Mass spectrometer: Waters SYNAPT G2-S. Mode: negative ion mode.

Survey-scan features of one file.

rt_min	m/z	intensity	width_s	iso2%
2.66	101.024	7.5e2	32	-
2.74	405.174	1.2e3	45	-
2.74	225.112	1.1e3	45	-
2.80	174.056	1.4e3	36	-
2.80	429.174	1.2e3	53	-
2.80	603.174	1.1e3	17	-
2.80	334.132	1.1e3	41	-
2.80	307.138	9.8e2	24	-
2.93	320.116	1.4e3	49	-
2.99	153.019	1.4e3	20	-
2.99	345.118	1.1e3	53	-
2.99	254.995	9.9e2	32	-
2.99	247.543	5.5e2	28	-
2.99	109.030	3.2e2	32	-
3.07	405.120	9.8e2	25	-
3.07	153.055	8.5e2	17	-
3.07	283.155	7.8e2	25	-
3.07	236.522	5.0e2	21	-
3.07	332.151	2.7e2	28	-
3.13	263.103	1.5e3	45	-
3.13	221.079	1.2e3	28	-
3.13	391.141	1.0e3	21	-
3.13	326.161	7.6e2	17	-
3.13	237.075	6.6e2	33	-
3.21	206.081	1.5e3	25	-
3.21	429.136	1.3e3	33	-
3.21	299.021	1.2e3	17	-
3.21	425.141	1.1e3	17	-
3.21	439.122	1.0e3	25	-
3.21	333.155	9.3e2	23	-
3.21	309.131	8.5e2	32	-
3.21	181.991	4.8e2	40	-
3.21	380.174	4.7e2	37	-
3.21	246.039	2.6e2	48	-
3.27	299.160	1.2e3	25	-
3.27	495.183	1.0e3	33	-
3.27	443.152	1.0e3	48	-
3.27	289.164	8.1e2	20	-
3.27	271.027	7.4e2	20	-
3.27	346.131	5.4e2	25	-
